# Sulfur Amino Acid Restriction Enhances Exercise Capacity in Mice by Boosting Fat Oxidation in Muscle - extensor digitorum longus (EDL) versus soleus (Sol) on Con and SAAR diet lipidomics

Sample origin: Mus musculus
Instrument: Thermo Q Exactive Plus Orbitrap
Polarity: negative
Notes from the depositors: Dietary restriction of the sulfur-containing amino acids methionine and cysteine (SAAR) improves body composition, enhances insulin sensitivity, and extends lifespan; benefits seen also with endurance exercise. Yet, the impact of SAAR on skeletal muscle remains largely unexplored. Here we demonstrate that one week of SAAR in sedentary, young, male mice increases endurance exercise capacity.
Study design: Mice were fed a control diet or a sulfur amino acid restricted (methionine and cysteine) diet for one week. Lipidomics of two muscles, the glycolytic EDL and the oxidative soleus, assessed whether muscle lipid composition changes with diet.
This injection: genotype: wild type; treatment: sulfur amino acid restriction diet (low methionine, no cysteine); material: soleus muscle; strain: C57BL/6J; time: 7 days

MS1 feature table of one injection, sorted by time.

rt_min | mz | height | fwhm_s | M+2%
19.41 | 740.591 | 1.0e5 | 141 | -
19.41 | 283.111 | 8.1e4 | 20 | -
19.41 | 853.445 | 7.8e4 | 20 | -
19.43 | 598.517 | 1.4e5 | 38 | -
19.43 | 599.529 | 9.1e4 | 25 | -
19.43 | 383.317 | 8.5e4 | 59 | -
19.45 | 239.985 | 1.3e5 | 68 | -
19.45 | 659.550 | 1.2e5 | 66 | -
19.45 | 626.548 | 1.1e5 | 52 | -
19.45 | 571.497 | 1.1e5 | 38 | -
19.45 | 825.413 | 8.5e4 | 24 | -
19.48 | 444.106 | 7.4e4 | 40 | -
19.48 | 323.151 | 7.2e4 | 11 | -
19.50 | 699.620 | 5.8e5 | 31 | -
19.50 | 702.618 | 9.7e4 | 100 | -
19.50 | 446.103 | 9.0e4 | 26 | -
19.50 | 732.769 | 8.3e4 | 13 | -
19.50 | 284.953 | 7.3e4 | 49 | -
19.50 | 747.064 | 6.9e4 | 10 | -
19.52 | 837.675 | 1.6e5 | 10 | -
19.52 | 297.171 | 1.2e5 | 116 | -
19.52 | 831.647 | 1.1e5 | 36 | -
19.52 | 340.212 | 1.0e5 | 45 | -
19.52 | 416.075 | 7.4e4 | 11 | -
19.52 | 399.275 | 6.8e4 | 11 | -
19.55 | 745.781 | 2.1e5 | 38 | -
19.55 | 718.753 | 1.4e5 | 35 | -
19.55 | 308.701 | 9.8e4 | 147 | -
19.57 | 731.766 | 1.3e5 | 33 | -
19.57 | 961.750 | 1.3e5 | 13 | -
19.57 | 234.976 | 8.8e4 | 24 | -
19.57 | 425.364 | 7.2e4 | 27 | -
19.59 | 937.705 | 4.2e5 | 17 | -
19.59 | 887.736 | 3.7e5 | 8 | -
19.59 | 873.756 | 1.4e5 | 14 | -
19.59 | 671.587 | 1.1e5 | 45 | -
19.59 | 263.852 | 9.3e4 | 49 | -
19.62 | 577.593 | 3.6e5 | 31 | -
19.62 | 368.242 | 1.5e5 | 52 | -
19.62 | 937.537 | 1.5e5 | 8 | -
19.62 | 760.799 | 1.0e5 | 29 | -
19.62 | 567.299 | 8.1e4 | 93 | -
19.64 | 733.628 | 3.5e5 | 8 | -
19.64 | 963.721 | 2.3e5 | 10 | 60
19.64 | 746.783 | 1.3e5 | 33 | -
19.64 | 646.953 | 7.6e4 | 32 | -
19.66 | 987.766 | 1.2e5 | 7 | -
19.66 | 817.631 | 9.5e4 | 22 | -
19.66 | 256.156 | 9.1e4 | 49 | -
19.69 | 313.217 | 3.4e5 | 10 | -
19.69 | 299.202 | 3.3e5 | 8 | -
19.69 | 301.217 | 2.1e5 | 8 | -
19.69 | 423.260 | 1.7e5 | 39 | -
19.69 | 553.875 | 1.5e5 | 86 | -
19.69 | 334.159 | 8.9e4 | 56 | -
19.69 | 223.850 | 8.2e4 | 21 | -
19.69 | 579.536 | 7.7e4 | 27 | -
19.69 | 663.970 | 7.2e4 | 15 | -
19.71 | 269.140 | 1.4e5 | 74 | -
19.71 | 247.171 | 1.1e5 | 56 | -
19.71 | 507.354 | 7.8e4 | 22 | -
19.73 | 395.228 | 1.5e5 | 66 | -
19.73 | 437.276 | 1.3e5 | 60 | -
19.73 | 357.229 | 9.8e4 | 33 | -
19.73 | 373.151 | 9.2e4 | 36 | -
19.73 | 450.295 | 8.4e4 | 29 | -
19.73 | 328.751 | 7.5e4 | 40 | -
19.73 | 435.260 | 7.3e4 | 10 | -
19.73 | 807.817 | 7.3e4 | 13 | -
19.76 | 363.252 | 1.2e5 | 74 | -
19.76 | 333.192 | 9.1e4 | 11 | -
19.76 | 361.277 | 8.8e4 | 25 | -
19.76 | 242.961 | 8.3e4 | 38 | -
19.78 | 219.855 | 2.3e5 | 88 | -
19.78 | 257.176 | 2.2e5 | 80 | -
19.78 | 759.796 | 1.5e5 | 32 | -
19.78 | 317.197 | 1.2e5 | 15 | -
19.78 | 251.129 | 1.1e5 | 74 | -
19.78 | 351.221 | 9.7e4 | 32 | -
19.78 | 523.276 | 9.6e4 | 40 | -
19.78 | 270.216 | 8.5e4 | 46 | -
19.78 | 235.974 | 8.1e4 | 15 | -
19.78 | 525.291 | 8.1e4 | 28 | -
19.78 | 789.636 | 7.9e4 | 18 | -
19.78 | 547.276 | 7.1e4 | 13 | -
19.80 | 289.129 | 1.3e5 | 88 | -
19.80 | 821.642 | 1.0e5 | 54 | -
19.80 | 255.361 | 9.5e4 | 29 | -
19.80 | 261.135 | 8.3e4 | 63 | -
19.80 | 323.150 | 8.1e4 | 7 | -
19.80 | 551.361 | 7.9e4 | 28 | -
19.83 | 269.176 | 1.1e5 | 66 | -
19.83 | 665.966 | 7.7e4 | 20 | -
19.85 | 942.740 | 6.0e5 | 13 | -
19.85 | 299.187 | 2.9e5 | 82 | -
19.85 | 591.609 | 1.7e5 | 14 | -
19.85 | 453.395 | 1.1e5 | 117 | -
19.85 | 203.093 | 1.0e5 | 74 | -
19.85 | 263.129 | 7.6e4 | 25 | -
19.85 | 271.082 | 7.4e4 | 8 | -
19.87 | 285.207 | 4.1e5 | 78 | -
19.87 | 355.286 | 8.3e4 | 74 | -
19.87 | 266.151 | 7.0e4 | 11 | -
19.90 | 903.721 | 1.1e5 | 6 | -
19.90 | 313.202 | 9.1e4 | 79 | -
19.90 | 773.812 | 8.0e4 | 6 | -
19.90 | 382.171 | 7.1e4 | 14 | -
19.92 | 889.751 | 4.1e5 | 8 | -
19.92 | 941.734 | 3.3e5 | 8 | -
19.92 | 963.766 | 1.7e5 | 18 | -
19.92 | 228.161 | 1.6e5 | 66 | -
19.92 | 965.781 | 1.4e5 | 14 | -
19.92 | 255.101 | 9.3e4 | 35 | -
19.92 | 423.384 | 8.7e4 | 35 | -
19.92 | 287.186 | 8.0e4 | 56 | -
19.92 | 661.526 | 7.6e4 | 13 | -
19.92 | 489.250 | 6.9e4 | 11 | -
19.94 | 965.737 | 1.5e5 | 10 | -
19.94 | 383.280 | 1.0e5 | 70 | -
19.94 | 495.442 | 9.9e4 | 70 | -
19.94 | 989.780 | 9.7e4 | 6 | -
19.94 | 250.153 | 9.5e4 | 54 | -
19.94 | 347.135 | 9.2e4 | 91 | -
19.94 | 788.831 | 9.0e4 | 13 | -
19.94 | 202.903 | 8.7e4 | 54 | -
19.94 | 399.276 | 7.4e4 | 40 | -
19.94 | 385.260 | 7.3e4 | 27 | -
19.97 | 331.177 | 1.8e5 | 68 | -
19.97 | 403.198 | 1.8e5 | 61 | -
19.97 | 505.266 | 1.4e5 | 56 | -
19.97 | 465.235 | 1.3e5 | 56 | -
19.97 | 253.145 | 1.2e5 | 80 | -
19.97 | 223.081 | 9.6e4 | 28 | -
19.97 | 339.145 | 9.5e4 | 60 | -
19.97 | 758.615 | 8.2e4 | 24 | -
19.97 | 323.151 | 8.2e4 | 13 | -
19.97 | 521.260 | 8.1e4 | 21 | -
19.97 | 509.296 | 7.9e4 | 31 | -
19.97 | 417.177 | 7.9e4 | 17 | -
19.97 | 795.413 | 7.3e4 | 7 | -
19.97 | 286.036 | 7.1e4 | 20 | -
19.99 | 221.852 | 2.3e5 | 70 | -
19.99 | 449.293 | 2.2e5 | 60 | -
19.99 | 259.155 | 1.7e5 | 67 | -
19.99 | 433.208 | 1.4e5 | 34 | -
19.99 | 419.229 | 1.2e5 | 36 | -
19.99 | 379.252 | 1.1e5 | 56 | -
19.99 | 747.990 | 1.0e5 | 13 | -
19.99 | 524.333 | 1.0e5 | 47 | -
19.99 | 431.193 | 1.0e5 | 57 | -
19.99 | 381.338 | 8.8e4 | 46 | -
19.99 | 361.187 | 8.6e4 | 32 | -
19.99 | 385.224 | 7.8e4 | 14 | -
19.99 | 206.035 | 7.5e4 | 11 | -
19.99 | 509.260 | 7.3e4 | 11 | -
20.01 | 215.129 | 3.6e5 | 75 | -
20.01 | 213.150 | 3.1e5 | 73 | -
20.01 | 431.229 | 2.7e5 | 39 | -
20.01 | 283.192 | 2.0e5 | 74 | -
20.01 | 275.150 | 1.8e5 | 38 | -
20.01 | 331.140 | 1.5e5 | 66 | -
20.01 | 253.093 | 1.5e5 | 18 | -
20.01 | 489.270 | 1.5e5 | 32 | -
20.01 | 283.155 | 1.5e5 | 63 | -
20.01 | 429.213 | 1.3e5 | 63 | -
20.01 | 393.268 | 1.2e5 | 25 | -
20.01 | 339.291 | 1.1e5 | 63 | -
20.01 | 415.198 | 1.1e5 | 68 | -
20.01 | 355.177 | 1.1e5 | 73 | -
20.01 | 547.312 | 1.1e5 | 29 | -
20.01 | 750.061 | 1.1e5 | 84 | -
20.01 | 419.193 | 1.1e5 | 59 | -
20.01 | 387.167 | 1.0e5 | 80 | -
20.01 | 531.281 | 1.0e5 | 33 | -
20.01 | 435.260 | 9.6e4 | 7 | -
20.01 | 463.234 | 9.5e4 | 11 | -
20.01 | 507.354 | 9.1e4 | 14 | -
20.01 | 475.291 | 8.9e4 | 36 | -
20.01 | 457.245 | 8.6e4 | 14 | -
20.01 | 521.296 | 8.6e4 | 17 | -
20.01 | 455.166 | 8.5e4 | 18 | -
20.01 | 545.297 | 8.5e4 | 11 | -
20.01 | 377.218 | 8.4e4 | 6 | -
20.01 | 475.218 | 8.1e4 | 61 | -
20.01 | 403.234 | 7.6e4 | 11 | -
20.01 | 551.307 | 7.5e4 | 15 | -
20.01 | 501.271 | 7.4e4 | 11 | -
20.01 | 309.206 | 7.3e4 | 17 | -
20.01 | 263.852 | 7.1e4 | 21 | -
20.04 | 249.150 | 5.5e5 | 63 | -
20.04 | 341.109 | 4.0e5 | 60 | -
20.04 | 317.161 | 3.6e5 | 36 | -
20.04 | 241.108 | 3.4e5 | 61 | -
20.04 | 329.161 | 3.2e5 | 64 | -
20.04 | 345.156 | 2.7e5 | 57 | -
20.04 | 387.203 | 2.4e5 | 38 | -
20.04 | 373.187 | 2.4e5 | 63 | -
20.04 | 217.108 | 2.1e5 | 66 | -
20.04 | 748.988 | 2.0e5 | 29 | -
20.04 | 405.213 | 2.0e5 | 27 | -
20.04 | 255.197 | 1.9e5 | 71 | -
20.04 | 209.067 | 1.8e5 | 15 | -
20.04 | 461.240 | 1.7e5 | 35 | -
20.04 | 213.113 | 1.7e5 | 75 | -
20.04 | 699.601 | 1.6e5 | 10 | -
20.04 | 389.218 | 1.5e5 | 36 | -
20.04 | 433.245 | 1.5e5 | 35 | -
20.04 | 493.266 | 1.5e5 | 36 | -
20.04 | 375.202 | 1.4e5 | 40 | -
20.04 | 299.223 | 1.4e5 | 82 | -
20.04 | 421.209 | 1.4e5 | 35 | -
20.04 | 405.287 | 1.3e5 | 57 | -
20.04 | 451.256 | 1.3e5 | 38 | -
20.04 | 479.251 | 1.3e5 | 57 | -
20.04 | 445.208 | 1.3e5 | 60 | -
20.04 | 491.250 | 1.3e5 | 53 | -
20.04 | 473.240 | 1.2e5 | 64 | -
20.04 | 421.299 | 1.2e5 | 29 | -
20.04 | 487.254 | 1.1e5 | 36 | -
20.04 | 535.312 | 1.1e5 | 47 | -
20.04 | 235.974 | 1.1e5 | 14 | -
20.04 | 503.286 | 1.1e5 | 29 | -
20.04 | 431.318 | 1.1e5 | 31 | -
20.04 | 443.228 | 1.1e5 | 93 | -
20.04 | 385.187 | 1.1e5 | 68 | -
20.04 | 746.991 | 1.0e5 | 6 | -
20.04 | 459.261 | 1.0e5 | 53 | -
20.04 | 429.250 | 1.0e5 | 15 | -
20.04 | 273.171 | 1.0e5 | 75 | -
20.04 | 369.192 | 9.9e4 | 27 | -
20.04 | 742.667 | 9.7e4 | 28 | -
20.04 | 267.124 | 9.7e4 | 49 | -
20.04 | 477.234 | 9.6e4 | 60 | -
20.04 | 287.223 | 9.6e4 | 66 | -
20.04 | 417.250 | 9.6e4 | 8 | -
20.04 | 413.218 | 9.4e4 | 28 | -
20.04 | 535.276 | 9.1e4 | 17 | -
20.04 | 393.214 | 8.5e4 | 27 | -
20.04 | 286.210 | 8.2e4 | 45 | -
20.04 | 517.301 | 7.9e4 | 17 | -
20.04 | 471.260 | 7.8e4 | 15 | -
20.04 | 457.281 | 7.8e4 | 8 | -
20.04 | 315.254 | 7.7e4 | 14 | -
20.04 | 223.850 | 7.5e4 | 11 | -
20.04 | 581.391 | 7.3e4 | 8 | -
20.06 | 357.192 | 2.4e5 | 60 | -
20.06 | 391.198 | 2.1e5 | 36 | -
20.06 | 447.224 | 2.1e5 | 28 | -
20.06 | 437.208 | 2.0e5 | 38 | -
20.06 | 347.171 | 2.0e5 | 40 | -
20.06 | 415.234 | 1.9e5 | 35 | -
20.06 | 430.341 | 1.6e5 | 33 | -
20.06 | 214.145 | 1.6e5 | 67 | -
20.06 | 341.234 | 1.4e5 | 78 | -
20.06 | 477.270 | 1.3e5 | 56 | -
20.06 | 401.218 | 1.3e5 | 57 | -
20.06 | 491.340 | 1.3e5 | 50 | -
20.06 | 467.250 | 1.2e5 | 56 | -
20.06 | 371.208 | 1.2e5 | 80 | -
20.06 | 491.287 | 1.1e5 | 56 | -
20.06 | 401.182 | 1.1e5 | 96 | -
20.06 | 476.338 | 1.1e5 | 25 | -
20.06 | 213.186 | 1.1e5 | 93 | -
20.06 | 241.083 | 1.1e5 | 25 | -
20.06 | 447.260 | 1.1e5 | 27 | -
20.06 | 234.158 | 1.1e5 | 59 | -
20.06 | 317.197 | 1.1e5 | 31 | -
20.06 | 281.140 | 1.0e5 | 45 | -
20.06 | 533.296 | 1.0e5 | 46 | -
20.06 | 399.203 | 9.8e4 | 29 | -
20.06 | 298.247 | 9.3e4 | 84 | -
20.06 | 547.277 | 9.3e4 | 8 | -
20.06 | 549.327 | 9.2e4 | 56 | -
20.06 | 361.151 | 8.9e4 | 57 | -
20.06 | 533.260 | 8.9e4 | 11 | -
20.06 | 760.294 | 8.8e4 | 45 | -
20.06 | 461.277 | 8.3e4 | 10 | -
20.06 | 208.098 | 8.3e4 | 11 | -
20.06 | 303.145 | 8.1e4 | 56 | -
20.06 | 373.223 | 7.9e4 | 29 | -
20.06 | 401.130 | 7.6e4 | 13 | -
20.08 | 761.660 | 5.0e5 | 7 | -
20.08 | 962.596 | 2.2e5 | 15 | -
20.08 | 449.240 | 1.8e5 | 38 | -
20.08 | 445.244 | 1.7e5 | 56 | -
20.08 | 509.314 | 1.5e5 | 60 | -
20.08 | 507.281 | 1.3e5 | 59 | -
20.08 | 407.193 | 1.2e5 | 52 | -
20.08 | 463.256 | 1.2e5 | 36 | -
20.08 | 711.009 | 1.2e5 | 81 | -
20.08 | 565.377 | 1.2e5 | 29 | -
20.08 | 561.292 | 1.1e5 | 11 | -
20.08 | 489.234 | 1.1e5 | 85 | -
20.08 | 519.279 | 1.1e5 | 53 | -
20.08 | 463.219 | 9.8e4 | 25 | -
20.08 | 531.317 | 9.3e4 | 10 | -
20.08 | 591.609 | 9.0e4 | 8 | -
20.08 | 357.228 | 8.8e4 | 60 | -
20.08 | 317.124 | 8.5e4 | 82 | -
20.08 | 399.239 | 7.6e4 | 35 | -
20.08 | 515.250 | 7.0e4 | 13 | -
20.08 | 457.208 | 6.9e4 | 20 | -
20.11 | 227.165 | 1.3e5 | 75 | -
20.11 | 517.266 | 1.2e5 | 28 | -
20.11 | 225.113 | 1.2e5 | 82 | -
20.11 | 725.642 | 1.2e5 | 50 | -
20.11 | 235.134 | 1.1e5 | 59 | -
20.11 | 459.223 | 1.1e5 | 60 | -
20.11 | 359.208 | 1.0e5 | 68 | -
20.13 | 271.192 | 1.5e5 | 80 | -
20.13 | 255.160 | 1.2e5 | 89 | -
20.13 | 210.987 | 8.9e4 | 32 | -
20.13 | 249.078 | 8.4e4 | 40 | -
20.15 | 325.202 | 1.0e5 | 66 | -
20.15 | 432.954 | 8.2e4 | 43 | -
20.15 | 226.109 | 7.7e4 | 29 | -
20.15 | 309.280 | 7.3e4 | 8 | -
20.17 | 934.566 | 7.9e4 | 10 | -
20.20 | 699.621 | 5.1e5 | 26 | -
20.20 | 787.828 | 1.5e5 | 47 | -
20.20 | 941.738 | 9.2e4 | 6 | -
20.20 | 488.151 | 9.0e4 | 10 | -
20.20 | 571.498 | 8.5e4 | 10 | -
20.20 | 598.516 | 7.8e4 | 7 | -
20.20 | 662.913 | 7.3e4 | 11 | -
20.20 | 861.594 | 7.2e4 | 6 | -
20.22 | 905.738 | 2.0e5 | 7 | -
20.22 | 967.798 | 1.8e5 | 11 | -
20.22 | 970.772 | 1.7e5 | 7 | -
20.22 | 801.843 | 1.2e5 | 49 | -
20.22 | 468.282 | 1.2e5 | 10 | -
20.22 | 843.593 | 1.0e5 | 7 | -
20.22 | 671.587 | 9.7e4 | 25 | -
20.22 | 967.753 | 9.1e4 | 8 | -
20.22 | 425.364 | 8.1e4 | 11 | -
20.22 | 229.970 | 8.1e4 | 39 | -
20.22 | 229.072 | 7.4e4 | 31 | -
20.24 | 867.722 | 5.8e5 | 7 | 43
20.27 | 605.624 | 2.4e5 | 27 | -
20.27 | 891.766 | 1.8e5 | 8 | -
20.27 | 253.108 | 7.6e4 | 66 | -
20.29 | 931.753 | 1.1e5 | 6 | -
20.29 | 817.632 | 1.0e5 | 24 | -
20.29 | 225.150 | 9.1e4 | 66 | -
20.29 | 393.268 | 7.3e4 | 13 | -
20.31 | 245.139 | 1.2e5 | 78 | -
20.31 | 255.364 | 1.1e5 | 85 | -
20.31 | 537.489 | 1.0e5 | 75 | -
20.31 | 329.124 | 9.4e4 | 93 | -
20.31 | 563.308 | 7.8e4 | 6 | -
20.31 | 435.260 | 7.7e4 | 15 | -
20.31 | 447.260 | 7.5e4 | 13 | -
20.31 | 281.140 | 7.2e4 | 15 | -
20.31 | 527.322 | 7.0e4 | 11 | -
20.34 | 329.234 | 1.1e5 | 86 | -
20.34 | 234.976 | 8.7e4 | 49 | -
20.34 | 202.940 | 8.6e4 | 22 | -
20.34 | 503.286 | 8.1e4 | 8 | -
20.34 | 431.318 | 8.0e4 | 14 | -
20.34 | 507.354 | 8.0e4 | 21 | -
20.34 | 547.313 | 7.7e4 | 8 | -
20.34 | 228.124 | 6.9e4 | 14 | -
20.34 | 457.244 | 6.8e4 | 17 | -
20.36 | 201.113 | 4.3e5 | 75 | -
20.36 | 243.160 | 3.8e5 | 78 | -
20.36 | 619.641 | 1.2e5 | 32 | -
20.36 | 208.030 | 8.6e4 | 33 | -
20.36 | 535.276 | 8.1e4 | 8 | -
20.36 | 399.203 | 7.7e4 | 11 | -
20.36 | 235.974 | 7.5e4 | 8 | -
20.38 | 451.290 | 1.7e5 | 54 | -
20.38 | 421.209 | 1.1e5 | 8 | -
20.38 | 239.093 | 1.0e5 | 73 | -
20.38 | 748.063 | 9.5e4 | 79 | -
20.38 | 523.276 | 9.2e4 | 13 | -
20.38 | 565.377 | 9.1e4 | 11 | -
20.38 | 789.636 | 8.9e4 | 22 | -
20.38 | 247.119 | 8.7e4 | 42 | -
20.38 | 201.941 | 7.9e4 | 24 | -
20.38 | 521.260 | 7.5e4 | 11 | -
20.38 | 355.249 | 7.4e4 | 22 | -
20.38 | 285.008 | 6.6e4 | 24 | -
20.41 | 340.212 | 1.2e5 | 28 | -
20.41 | 421.299 | 8.5e4 | 13 | -
20.41 | 371.244 | 7.9e4 | 31 | -
20.41 | 517.265 | 7.5e4 | 17 | -
20.41 | 475.291 | 6.9e4 | 10 | -
20.41 | 315.109 | 6.6e4 | 8 | -
20.43 | 831.647 | 8.8e4 | 29 | -
20.43 | 355.140 | 7.6e4 | 13 | -
20.43 | 551.361 | 7.3e4 | 11 | -
20.43 | 353.217 | 6.6e4 | 17 | -
20.45 | 286.036 | 8.6e4 | 24 | -
20.45 | 369.192 | 7.3e4 | 14 | -
20.45 | 717.573 | 7.2e4 | 14 | -
20.45 | 323.151 | 6.6e4 | 7 | -
20.48 | 802.847 | 8.7e4 | 24 | -
20.48 | 751.058 | 7.7e4 | 11 | -
20.50 | 969.813 | 1.9e5 | 7 | -
20.52 | 747.065 | 7.5e4 | 54 | -
